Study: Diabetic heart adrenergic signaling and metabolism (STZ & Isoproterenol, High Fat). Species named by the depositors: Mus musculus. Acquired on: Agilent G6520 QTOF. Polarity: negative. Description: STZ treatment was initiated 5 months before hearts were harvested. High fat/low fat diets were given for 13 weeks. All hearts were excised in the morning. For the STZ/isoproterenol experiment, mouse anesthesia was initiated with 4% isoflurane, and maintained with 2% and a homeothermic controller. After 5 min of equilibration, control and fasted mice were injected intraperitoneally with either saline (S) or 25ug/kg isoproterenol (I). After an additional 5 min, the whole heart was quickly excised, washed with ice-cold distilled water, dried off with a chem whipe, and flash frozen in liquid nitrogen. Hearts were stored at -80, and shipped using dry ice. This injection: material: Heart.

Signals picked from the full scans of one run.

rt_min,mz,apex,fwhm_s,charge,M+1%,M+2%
24.19,290.901,9.7e2,5,-,-,-
24.21,358.883,1.2e3,89,-,-,-
24.21,176.978,8.7e2,35,-,-,-
24.22,477.267,7.0e2,9,-,-,-
24.24,332.916,1.0e3,11,-,-,-
24.24,134.973,6.9e2,48,-,-,-
24.26,192.071,8.0e2,24,-,-,-
24.29,197.958,7.4e2,17,-,-,-
24.29,477.273,7.0e2,10,-,-,-
24.30,316.890,7.6e2,5,-,-,-
24.32,230.916,1.3e3,26,-,-,-
24.32,176.927,8.8e2,9,-,-,-
24.32,503.275,7.8e2,23,-,-,-
24.34,275.223,8.5e2,13,-,-,-
24.35,313.911,9.7e2,8,-,-,-
24.35,192.068,6.9e2,9,-,-,-
24.37,489.281,9.5e2,15,-,-,-
24.37,500.845,8.1e2,8,-,-,-
24.40,447.280,7.6e2,6,-,-,-
24.40,188.940,7.0e2,81,-,-,-
24.42,463.270,8.4e2,21,-,-,-
24.42,441.873,7.0e2,67,-,-,-
24.45,275.220,9.8e2,23,-,-,-
24.45,332.918,7.9e2,18,-,-,-
24.47,290.906,1.2e3,52,-,-,-
24.47,489.274,9.5e2,6,-,-,-
24.47,134.896,8.6e2,17,-,-,-
24.49,325.019,8.2e2,9,-,-,-
24.50,247.045,1.3e3,8,-,-,-
24.50,387.554,1.2e3,18,-,-,-
24.50,533.809,7.1e2,11,-,-,-
24.52,463.274,7.2e2,12,-,-,-
24.54,938.006,9.0e2,77,-,-,-
24.55,744.083,1.0e3,18,-,-,-
24.57,275.108,9.7e2,27,-,-,-
24.57,146.029,9.2e2,27,-,-,-
24.59,444.020,8.2e2,16,-,-,-
24.60,289.915,8.1e2,9,-,-,-
24.62,264.009,1.1e3,32,-,-,-
24.62,776.110,1.1e3,21,-,-,-
24.62,485.982,7.4e2,9,-,-,-
24.62,188.941,7.0e2,46,-,-,-
24.64,233.045,1.4e3,9,-,-,-
24.64,519.999,9.0e2,12,-,-,-
24.65,426.020,1.0e3,9,-,-,-
24.65,519.993,8.2e2,13,-,-,-
24.67,254.958,8.0e2,16,-,-,-
24.67,177.038,7.9e2,13,-,-,-
24.67,173.074,7.3e2,12,-,-,-
24.69,412.826,1.2e3,92,-,-,-
24.70,846.071,8.4e2,12,-,-,-
24.70,426.024,7.8e2,35,-,-,-
24.72,527.970,1.2e3,29,-,-,-
24.72,176.982,8.2e2,7,-,-,-
24.72,197.958,8.0e2,38,-,-,-
24.74,852.081,1.4e3,16,-,-,-
24.74,514.950,1.3e3,25,-,-,-
24.74,433.541,1.3e3,10,2,49,-
24.74,832.079,1.2e3,11,1,32,-
24.74,535.810,7.9e2,35,-,-,-
24.75,350.861,1.5e3,121,-,-,-
24.75,116.929,8.4e2,27,-,-,-
24.75,594.775,8.0e2,23,-,-,-
24.75,536.807,7.2e2,42,-,-,-
24.77,247.046,1.1e3,17,-,-,-
24.77,176.922,1.0e3,21,-,-,-
24.77,134.048,9.8e2,12,-,-,-
24.77,195.911,8.9e2,17,-,-,-
24.77,265.006,8.2e2,10,-,-,-
24.77,457.832,8.1e2,43,-,-,-
24.77,134.974,7.0e2,11,-,-,-
24.79,265.011,1.0e3,26,-,-,-
24.79,255.234,8.1e2,76,-,-,-
24.80,273.884,1.1e3,49,-,-,-
24.82,141.019,6.9e2,14,-,-,-
24.87,134.970,7.7e2,5,-,-,-
24.90,380.906,1.0e3,42,-,-,-
24.92,177.042,7.7e2,22,-,-,-
24.94,137.938,8.8e2,171,-,-,-
24.94,176.982,8.5e2,19,-,-,-
24.94,283.265,7.1e2,77,-,-,-
24.95,195.915,7.6e2,9,-,-,-
24.97,176.928,1.1e3,8,-,-,-
24.97,253.021,8.0e2,13,-,-,-
24.97,476.840,7.1e2,17,-,-,-
24.98,216.917,9.3e2,14,-,-,-
25.02,275.222,9.0e2,44,-,-,-
25.03,235.924,8.0e2,19,-,-,-
25.05,461.268,1.1e3,8,1,48,72
25.05,268.902,9.5e2,33,-,-,-
25.07,447.271,8.1e2,10,-,-,-
25.08,249.037,7.0e2,9,-,-,-
25.10,477.268,7.7e2,20,-,-,-
25.10,197.956,7.5e2,4,-,-,-
25.12,316.886,9.6e2,87,-,-,-
25.13,325.021,8.4e2,50,-,-,-
25.18,318.889,1.1e3,6,-,-,-
25.18,379.909,7.1e2,41,-,-,-
25.20,463.273,7.1e2,14,-,-,-
25.20,134.973,6.9e2,24,-,-,-
25.22,447.276,7.3e2,43,-,-,-
25.23,456.831,1.3e3,19,1,37,-
25.25,177.038,7.9e2,19,-,-,-
25.27,380.908,1.2e3,4,-,-,-
25.30,152.940,7.6e2,98,-,-,-
25.33,247.046,1.2e3,36,-,-,-
25.33,475.846,9.1e2,30,-,-,-
25.35,380.902,1.1e3,11,1,29,-
25.37,398.866,1.4e3,20,-,-,-
25.37,372.042,1.2e3,8,-,-,-
25.37,253.020,7.4e2,5,-,-,-
25.37,332.917,6.8e2,9,-,-,-
25.38,766.069,1.4e3,12,1,32,-
25.38,264.008,8.5e2,51,-,-,-
25.38,535.810,7.3e2,85,-,-,-
25.40,116.930,9.5e2,25,-,-,-
25.42,230.918,1.5e3,84,-,-,-
25.42,290.901,8.6e2,6,-,-,-
25.43,350.863,1.1e3,8,-,-,-
25.43,192.070,6.8e2,28,-,-,-
25.47,390.251,7.4e2,13,-,-,-
25.48,500.839,1.2e3,126,-,-,-
25.50,276.934,1.1e3,43,-,-,-
25.50,442.870,1.1e3,41,-,-,-
25.50,275.222,8.8e2,27,-,-,-
25.52,290.906,9.9e2,25,-,-,-
25.53,365.890,9.0e2,23,-,-,-
25.57,138.940,9.8e2,38,-,-,-
25.58,352.860,1.5e3,68,-,-,-
25.60,380.906,1.4e3,53,-,-,-
25.61,358.882,9.8e2,73,-,-,-
25.63,265.011,6.8e2,17,-,-,-
25.66,290.905,1.0e3,20,-,-,-
25.68,318.888,1.4e3,110,-,-,-
25.68,461.273,1.4e3,80,-,-,-
25.68,332.917,8.9e2,17,-,-,-
25.70,1040.036,9.1e2,290,-,-,-
25.71,503.277,9.7e2,93,-,-,-
25.73,276.930,9.5e2,19,-,-,-
25.75,273.884,9.9e2,53,-,-,-
25.75,98.954,9.4e2,19,-,-,-
25.78,428.840,7.8e2,47,-,-,-
25.78,216.918,7.7e2,13,-,-,-
25.80,476.840,7.3e2,39,-,-,-
25.81,177.040,8.4e2,34,-,-,-
25.85,1122.019,8.7e2,218,-,-,-
25.88,146.030,7.8e2,24,-,-,-
25.88,134.974,7.3e2,43,-,-,-
25.90,176.925,1.0e3,13,-,-,-
25.90,177.043,8.0e2,7,-,-,-
25.90,434.295,7.2e2,56,-,-,-
25.90,316.891,7.2e2,8,-,-,-
25.91,959.975,9.1e2,90,-,-,-
25.93,289.913,1.3e3,32,-,-,-
25.93,439.877,9.9e2,152,-,-,-
25.96,254.961,1.1e3,94,-,-,-
25.96,475.843,8.7e2,29,-,-,-
25.98,177.039,7.6e2,26,-,-,-
26.00,264.012,8.2e2,20,-,-,-
26.01,260.921,1.6e3,87,-,-,-
26.01,316.885,7.7e2,14,-,-,-
26.03,441.874,9.4e2,98,-,-,-
26.05,276.934,1.2e3,31,-,-,-
26.05,176.928,1.1e3,11,-,-,-
26.05,290.903,9.8e2,14,-,-,-
26.05,358.884,8.3e2,26,-,-,-
26.05,332.913,8.1e2,11,-,-,-
26.05,195.908,7.7e2,8,-,-,-
26.08,412.827,8.8e2,19,-,-,-
26.08,120.038,8.4e2,18,-,-,-
26.11,442.872,9.8e2,22,-,-,-
26.15,247.048,1.3e3,18,-,-,-
26.15,230.919,1.3e3,33,-,-,-
26.15,313.910,1.2e3,137,-,-,-
26.15,503.274,9.3e2,13,-,-,-
26.16,332.917,1.1e3,20,-,-,-
26.18,233.045,1.2e3,9,-,-,-
26.21,255.234,7.0e2,23,-,-,-
26.23,177.042,1.0e3,24,-,-,-
26.23,216.922,7.0e2,11,-,-,-
26.26,275.108,1.4e3,47,-,-,-
26.26,197.959,9.1e2,76,-,-,-
26.26,173.077,8.1e2,155,-,-,-
26.29,318.151,8.6e2,21,-,-,-
26.33,477.271,1.1e3,11,-,-,-
26.33,116.930,9.6e2,13,-,-,-
26.33,235.924,8.5e2,68,-,-,-
26.36,430.246,9.7e2,14,-,-,-
26.36,249.039,7.6e2,15,-,-,-
26.38,448.266,1.4e3,13,-,-,-
26.38,418.244,1.2e3,18,-,-,-
26.38,504.282,1.0e3,6,-,-,-
26.38,444.245,1.0e3,7,-,-,-
26.38,391.228,8.1e2,5,-,-,-
26.39,462.271,1.5e3,8,-,-,-
26.39,474.266,1.3e3,7,-,-,-
26.39,417.270,1.1e3,26,-,-,-
26.39,653.360,9.5e2,9,-,-,-
26.39,270.903,9.0e2,10,-,-,-
26.39,479.264,7.1e2,8,-,-,-
